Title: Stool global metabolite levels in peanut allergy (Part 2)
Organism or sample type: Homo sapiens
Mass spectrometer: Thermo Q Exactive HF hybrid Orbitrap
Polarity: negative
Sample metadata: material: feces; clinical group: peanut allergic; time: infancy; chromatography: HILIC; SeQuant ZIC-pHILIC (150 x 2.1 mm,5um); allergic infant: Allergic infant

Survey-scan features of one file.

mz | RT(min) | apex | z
300.1558 | 3.66 | 8.8e4 | -
247.1121 | 3.66 | 8.4e4 | -
319.0972 | 3.66 | 5.9e4 | -
165.0176 | 3.69 | 3.0e5 | -
172.9907 | 3.69 | 1.5e5 | -
202.0288 | 3.69 | 9.7e4 | -
115.0392 | 3.69 | 9.0e4 | -
468.3414 | 3.69 | 8.0e4 | -
165.0924 | 3.72 | 3.5e5 | 1
339.1043 | 3.72 | 1.2e5 | -
228.1428 | 3.72 | 1.2e5 | -
203.0013 | 3.72 | 9.6e4 | -
209.0676 | 3.72 | 6.9e4 | -
270.1398 | 3.72 | 6.7e4 | -
131.0160 | 3.72 | 5.7e4 | -
334.1148 | 3.75 | 1.0e5 | -
437.1046 | 3.75 | 7.0e4 | -
106.0400 | 3.75 | 5.2e4 | -
271.1359 | 3.78 | 1.7e5 | -
119.0494 | 3.78 | 1.6e5 | -
135.0444 | 3.78 | 1.2e5 | -
274.1493 | 3.78 | 1.0e5 | -
229.0505 | 3.78 | 8.9e4 | -
187.0607 | 3.78 | 7.3e4 | -
151.0393 | 3.78 | 6.9e4 | -
336.1501 | 3.78 | 6.6e4 | -
122.0318 | 3.78 | 6.2e4 | -
407.4267 | 3.78 | 5.8e4 | -
259.1297 | 3.80 | 2.3e5 | -
445.2091 | 3.80 | 1.5e5 | 1
204.0696 | 3.80 | 1.5e5 | -
220.0646 | 3.80 | 1.3e5 | -
85.0647 | 3.80 | 1.2e5 | -
101.0595 | 3.80 | 8.3e4 | -
304.1237 | 3.80 | 8.2e4 | -
217.0715 | 3.80 | 6.1e4 | -
261.0978 | 3.80 | 4.8e4 | -
305.1201 | 3.83 | 2.5e5 | 1
453.3221 | 3.83 | 1.4e5 | -
203.0556 | 3.83 | 1.2e5 | -
87.0443 | 3.83 | 1.0e5 | -
283.2648 | 3.83 | 9.5e4 | -
229.0714 | 3.83 | 8.7e4 | -
179.0344 | 3.83 | 7.9e4 | -
248.5517 | 3.83 | 5.9e4 | -
174.0585 | 3.83 | 5.6e4 | -
279.0181 | 3.83 | 5.4e4 | -
132.0462 | 3.83 | 5.0e4 | -
156.0659 | 3.83 | 4.9e4 | -
213.0400 | 3.85 | 1.2e5 | -
86.0236 | 3.85 | 9.6e4 | -
131.4274 | 3.85 | 8.4e4 | -
130.7149 | 3.85 | 8.2e4 | 3
97.0284 | 3.85 | 4.9e4 | -
275.0423 | 3.85 | 4.9e4 | -
133.0747 | 3.87 | 2.3e5 | -
125.0236 | 3.87 | 1.8e5 | -
231.0660 | 3.87 | 8.1e4 | -
131.0548 | 3.87 | 6.9e4 | -
132.1013 | 3.87 | 5.7e4 | -
375.1130 | 3.87 | 5.6e4 | -
220.0755 | 3.87 | 5.4e4 | -
164.0204 | 3.87 | 5.2e4 | -
193.1303 | 3.87 | 5.1e4 | -
145.0500 | 3.89 | 1.1e5 | -
88.0395 | 3.89 | 9.0e4 | -
483.3330 | 3.89 | 5.8e4 | -
321.1456 | 3.89 | 5.8e4 | -
101.0233 | 3.89 | 5.4e4 | -
232.0824 | 3.91 | 2.6e5 | -
161.9862 | 3.91 | 1.5e5 | -
119.0494 | 3.91 | 1.3e5 | -
88.0391 | 3.91 | 9.6e4 | -
116.0709 | 3.91 | 7.8e4 | -
96.9688 | 3.91 | 6.9e4 | -
262.0599 | 3.91 | 6.2e4 | -
171.1130 | 3.91 | 5.7e4 | -
93.0177 | 3.91 | 5.4e4 | -
149.0001 | 3.91 | 4.8e4 | -
165.9394 | 3.91 | 4.8e4 | -
165.5596 | 3.91 | 4.7e4 | -
85.0284 | 3.93 | 1.3e5 | -
85.0648 | 3.93 | 1.2e5 | -
86.0239 | 3.93 | 7.9e4 | -
92.0205 | 3.93 | 7.5e4 | -
333.1456 | 3.93 | 6.4e4 | -
115.0392 | 3.93 | 5.8e4 | -
305.0333 | 3.93 | 5.7e4 | -
129.0605 | 3.93 | 4.9e4 | -
113.0235 | 3.95 | 2.7e5 | -
74.9896 | 3.95 | 9.3e4 | -
251.1022 | 3.95 | 5.6e4 | -
206.9858 | 3.97 | 1.4e5 | -
311.0984 | 3.97 | 6.9e4 | -
259.0180 | 3.97 | 6.6e4 | -
93.0337 | 4.00 | 1.8e5 | -
114.9353 | 4.00 | 6.1e4 | -
93.0002 | 4.00 | 5.5e4 | -
133.0773 | 4.00 | 5.4e4 | -
258.5218 | 4.02 | 1.6e5 | -
